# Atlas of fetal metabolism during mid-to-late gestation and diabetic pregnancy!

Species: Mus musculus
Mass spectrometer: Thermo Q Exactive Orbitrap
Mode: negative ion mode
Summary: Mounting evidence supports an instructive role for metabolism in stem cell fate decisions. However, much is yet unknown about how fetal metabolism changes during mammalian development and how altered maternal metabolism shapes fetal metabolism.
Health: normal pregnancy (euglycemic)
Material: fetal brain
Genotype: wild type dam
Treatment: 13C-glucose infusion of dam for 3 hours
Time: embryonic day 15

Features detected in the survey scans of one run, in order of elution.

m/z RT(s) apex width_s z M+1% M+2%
300.128 410 1.1e6 15 1 17 5
385.114 410 5.6e5 18 1 22 9
259.090 410 5.2e5 12 - - -
99.007 410 4.3e5 28 - - -
391.107 410 3.6e5 15 1 14 -
142.997 410 3.6e5 25 - - -
328.123 410 2.9e5 15 1 33 23
72.007 410 2.5e5 18 - - -
74.023 410 2.5e5 18 - - -
299.023 410 2.2e5 22 - - -
195.049 413 3.7e7 19 1 7 1
387.076 413 1.9e6 19 1 15 3
310.076 413 1.9e6 19 1 11 2
292.066 413 6.4e5 22 1 12 -
435.133 413 6.3e5 16 1 19 -
358.133 413 5.2e5 12 1 15 -
239.076 413 3.9e5 18 1 13 -
383.045 413 3.8e5 34 1 15 -
322.093 413 3.6e5 19 1 12 -
298.113 413 3.0e5 22 1 23 28
399.093 413 2.9e5 19 - - -
265.046 413 2.5e5 12 - - -
271.003 416 7.6e5 30 - - -
282.050 416 2.8e5 12 - - -
364.090 420 1.7e6 18 1 15 7
306.085 420 3.1e5 15 - - -
320.064 420 2.6e5 18 - - -
334.079 420 2.5e5 15 1 33 19
130.049 423 1.7e6 9 - - -
123.968 426 1.1e6 27 - - -
123.997 426 4.8e5 18 - - -
749.077 426 4.7e5 21 1 26 32
874.091 426 3.4e5 18 1 31 39
163.998 426 3.4e5 27 - - -
123.994 426 3.4e5 21 - - -
499.048 428 3.7e6 18 1 12 17
124.021 428 2.4e6 21 - - -
124.010 428 2.3e6 24 1 3 74
124.009 428 1.6e6 21 1 4 110
624.062 428 1.0e6 18 1 15 26
124.012 428 7.8e5 24 1 9 15
506.122 428 7.8e5 15 1 18 9
304.069 428 7.4e5 18 1 19 5
256.094 428 6.8e5 21 - - -
123.998 428 5.7e5 18 - - -
374.034 428 5.4e5 15 - - -
335.093 428 3.7e5 33 1 14 -
310.089 428 3.6e5 21 - - -
631.137 428 3.6e5 15 1 18 -
249.034 428 3.1e5 18 - - -
294.027 428 2.9e5 24 - - -
249.062 428 2.3e5 15 - - -
124.005 431 3.1e8 24 1 0 5
249.020 431 4.2e7 21 1 4 8
88.039 431 1.2e7 9 - - -
318.094 431 7.8e6 21 1 9 3
125.009 431 6.6e6 24 - - -
381.108 431 4.5e6 18 1 10 4
171.005 431 4.4e6 21 1 3 -
130.049 431 3.4e6 15 1 5 -
316.032 431 2.9e6 24 1 8 5
125.005 431 2.1e6 24 1 4 13
79.955 431 1.9e6 21 - - -
125.003 431 8.8e5 24 1 11 7
298.022 431 8.7e5 21 - - -
197.020 431 5.1e5 24 - - -
147.066 431 4.3e5 9 - - -
315.048 431 2.4e5 27 - - -
505.103 434 1.6e6 18 1 13 11
124.041 434 1.1e6 24 - - -
91.049 434 8.3e5 24 - - -
124.025 434 7.9e5 12 - - -
630.117 434 7.1e5 18 - - -
124.043 434 3.9e5 24 - - -
124.013 434 3.6e5 27 - - -
363.072 434 3.3e5 27 1 22 -
87.007 434 3.1e5 43 - - -
755.131 434 2.8e5 15 - - -
300.038 437 1.0e7 24 1 9 4
112.050 437 8.4e5 12 - - -
387.163 437 7.9e5 18 1 11 -
175.047 437 7.6e5 12 - - -
123.986 437 5.3e5 24 - - -
175.029 437 4.8e5 31 - - -
174.995 437 4.1e5 24 - - -
636.172 437 3.6e5 18 - - -
175.083 437 3.6e5 21 - - -
175.001 437 2.6e5 9 - - -
380.089 437 2.4e5 18 - - -
88.039 440 2.3e7 15 1 3 1
130.060 440 2.3e7 21 1 4 -
359.041 440 3.1e6 31 1 13 4
129.017 440 2.2e6 57 1 10 -
123.991 440 1.2e6 15 - - -
358.044 440 8.1e5 31 - - -
511.158 440 8.0e5 18 1 17 8
386.144 440 6.6e5 15 1 12 -
261.130 440 6.5e5 15 - - -
255.075 440 6.3e5 18 - - -
174.961 440 4.2e5 19 - - -
